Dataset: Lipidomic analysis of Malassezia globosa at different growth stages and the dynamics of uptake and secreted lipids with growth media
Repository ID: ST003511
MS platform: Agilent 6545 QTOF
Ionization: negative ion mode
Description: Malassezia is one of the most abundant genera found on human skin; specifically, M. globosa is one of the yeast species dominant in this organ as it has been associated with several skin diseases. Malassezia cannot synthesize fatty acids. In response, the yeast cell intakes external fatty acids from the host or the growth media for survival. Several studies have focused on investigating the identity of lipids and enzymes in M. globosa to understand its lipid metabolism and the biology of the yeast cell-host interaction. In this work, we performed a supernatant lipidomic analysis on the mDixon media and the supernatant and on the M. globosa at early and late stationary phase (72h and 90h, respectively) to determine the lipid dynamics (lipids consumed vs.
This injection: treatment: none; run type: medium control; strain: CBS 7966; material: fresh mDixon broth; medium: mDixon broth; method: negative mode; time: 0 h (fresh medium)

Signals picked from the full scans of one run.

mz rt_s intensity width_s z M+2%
235.023 607 1.2e3 14 - -
646.516 608 2.7e3 5 1 -
113.003 608 2.0e3 10 - -
231.013 608 1.1e3 7 - -
104.997 610 1.4e3 3 - -
221.025 610 1.0e3 11 - -
207.009 610 1.3e3 2 - -
148.007 610 1.4e3 2 - -
383.355 612 2.0e3 4 - -
112.007 612 1.5e3 4 - -
220.027 614 1.2e3 6 - -
105.017 615 1.7e3 3 - -
104.001 615 1.0e3 4 - -
311.297 615 1.5e3 4 - -
125.900 615 1.4e3 6 - -
190.020 617 1.9e3 2 - -
156.015 617 1.2e3 5 - -
128.998 619 1.2e3 7 - -
221.024 619 1.1e3 5 - -
489.315 620 1.7e3 15 - -
530.321 620 1.2e3 20 - -
172.830 622 1.6e3 9 - -
575.470 622 1.1e3 9 1 -
189.022 622 1.1e3 2 - -
116.025 624 1.2e3 4 - -
231.013 624 1.2e3 3 - -
246.026 627 1.4e3 5 - -
811.202 632 1.6e3 11 1 -
901.199 632 1.3e3 5 - -
856.194 633 2.2e3 6 - -
788.203 633 1.3e3 5 - -
885.203 633 2.1e3 4 1 72
787.202 633 1.6e3 5 - -
191.016 633 1.3e3 4 - -
812.204 633 1.1e3 10 1 -
557.459 633 1.8e3 8 1 -
293.179 633 1.6e3 2 - -
789.200 633 1.2e3 4 1 -
884.205 633 1.2e3 5 - -
220.028 634 1.1e3 3 - -
104.997 635 1.3e3 7 - -
132.923 636 1.5e3 2 - -
247.022 637 1.1e3 2 - -
551.471 638 1.2e3 11 - -
149.004 639 1.2e3 13 - -
525.453 640 1.2e3 3 1 -
128.999 641 1.5e3 5 - -
128.001 642 1.2e3 7 - -
156.014 642 1.2e3 7 - -
245.028 642 1.1e3 2 - -
146.012 643 1.6e3 3 - -
119.025 644 1.2e3 5 - -
532.320 645 1.0e3 14 - -
159.021 648 1.0e3 5 - -
255.234 650 1.3e3 11 - -
112.007 651 1.3e3 4 - -
239.060 653 2.5e3 5 1 -
182.988 653 2.2e3 2 - -
946.207 653 1.1e3 3 - -
170.833 654 1.9e3 6 - -
945.207 654 1.4e3 5 - -
223.028 654 1.3e3 2 - -
578.490 654 1.0e3 10 - -
139.007 655 1.3e3 3 - -
161.004 655 1.2e3 9 - -
551.470 656 1.7e3 8 - -
123.902 658 1.7e3 19 - -
311.168 659 1.4e3 4 - -
489.316 660 1.6e3 18 - -
156.015 660 1.2e3 6 - -
175.021 661 2.1e3 2 - -
248.024 661 1.8e3 3 - -
221.024 662 1.3e3 2 - -
597.102 663 1.1e3 3 - -
595.103 663 1.6e3 4 - -
172.830 664 1.6e3 6 - -
104.021 664 1.3e3 3 - -
461.311 664 1.1e3 27 - -
161.004 665 1.0e3 14 - -
249.022 667 2.4e3 6 - -
168.836 667 2.0e3 3 - -
174.024 668 1.5e3 10 - -
190.019 669 1.5e3 4 - -
578.490 670 1.2e3 8 - -
230.015 670 1.2e3 4 - -
220.028 670 1.2e3 9 - -
173.010 670 1.1e3 2 - -
577.486 671 2.9e3 11 - -
159.022 671 1.0e3 4 - -
176.019 672 1.3e3 2 - -
146.012 672 1.9e3 5 - -
247.024 672 1.7e3 5 - -
143.901 673 1.9e3 5 - -
594.125 677 1.8e3 4 - -
595.123 677 1.4e3 5 - -
593.124 678 3.0e3 4 - -
247.062 680 1.3e3 8 - -
177.003 680 1.3e3 2 - -
132.923 683 1.4e3 4 - -
281.250 683 1.1e3 3 - -
129.021 687 2.2e3 3 - -
177.016 688 1.2e3 2 - -
148.007 688 1.2e3 4 - -
231.013 688 1.1e3 10 - -
255.233 689 1.4e3 5 - -
234.026 689 1.4e3 5 - -
128.999 689 1.2e3 10 - -
207.011 691 1.2e3 4 - -
191.016 692 2.2e3 2 - -
159.021 693 1.2e3 3 - -
577.487 693 3.0e3 6 - -
161.004 694 1.5e3 6 - -
174.024 694 1.5e3 5 - -
579.502 695 1.2e3 3 - -
673.543 696 3.2e3 4 - -
532.321 696 1.1e3 34 - -
159.020 696 1.0e3 2 - -
104.001 697 1.2e3 4 - -
104.997 697 1.9e3 5 - -
674.547 697 1.3e3 4 - -
489.321 697 1.3e3 3 - -
247.061 697 1.2e3 8 - -
460.315 698 1.2e3 5 - -
132.924 698 1.8e3 3 - -
517.323 698 1.1e3 3 - -
156.014 699 1.5e3 7 - -
915.601 700 1.2e3 4 1 -
116.025 700 1.1e3 6 - -
168.836 701 1.5e3 4 - -
544.352 701 1.5e3 5 - -
128.999 701 1.3e3 10 - -
545.348 702 2.2e3 5 - -
653.517 702 1.8e3 5 1 -
473.312 702 1.2e3 2 - -
109.041 702 1.2e3 6 - -
746.621 703 1.0e3 3 - -
172.831 703 1.6e3 8 - -
103.002 704 1.8e3 5 - -
235.023 704 1.1e3 3 - -
116.928 705 1.1e3 2 - -
247.024 706 1.3e3 9 - -
218.031 709 1.4e3 4 - -
746.611 709 1.4e3 10 - -
105.018 709 1.6e3 4 - -
461.312 709 1.4e3 9 - -
429.304 709 1.0e3 4 - -
575.468 710 1.3e3 6 - -
575.472 710 1.3e3 4 - -
337.207 710 1.1e3 4 - -
159.022 710 1.0e3 6 - -
553.486 712 2.3e3 3 1 -
731.625 712 1.4e3 8 - -
139.007 712 1.2e3 3 - -
293.181 713 1.3e3 4 - -
862.220 713 1.1e3 6 1 48
959.223 713 2.5e3 5 1 62
930.213 714 2.3e3 5 - -
709.649 714 2.1e3 7 - -
861.224 714 1.9e3 6 - -
958.225 714 1.3e3 4 - -
975.220 714 1.3e3 4 1 48
206.014 715 1.2e3 10 - -
136.862 715 1.4e3 5 - -
148.008 715 1.0e3 3 - -
885.221 716 1.7e3 7 1 -
107.025 717 1.1e3 7 - -
560.330 717 1.1e3 8 - -
339.328 718 1.2e3 4 - -
696.558 718 1.1e3 5 - -
417.323 719 2.0e3 8 - -
293.180 719 1.4e3 5 - -
335.013 720 1.7e3 3 - -
112.007 720 1.2e3 4 - -
513.329 721 1.5e3 43 - -
623.508 721 1.5e3 5 - -
128.999 721 1.2e3 7 - -
459.316 721 1.1e3 10 - -
176.020 722 1.2e3 5 - -
247.062 722 1.1e3 9 - -
281.250 722 1.2e3 3 - -
161.005 723 1.1e3 11 - -
159.021 723 1.1e3 6 - -
129.021 726 2.0e3 6 - -
313.079 726 1.3e3 7 - -
239.060 727 1.3e3 6 - -
575.470 728 1.4e3 6 1 -
1019.226 728 1.3e3 5 - -
160.010 728 1.3e3 2 - -
165.041 728 1.3e3 5 - -
517.322 728 1.2e3 16 - -
1020.224 729 1.3e3 4 - -
115.921 729 1.9e3 4 - -
247.060 729 1.1e3 4 - -
104.001 729 1.0e3 6 - -
125.900 731 1.3e3 5 - -
175.020 731 1.1e3 3 - -
554.489 731 1.1e3 3 - -
185.011 732 1.0e3 2 - -
182.988 732 1.7e3 4 - -
553.486 733 2.0e3 5 - -
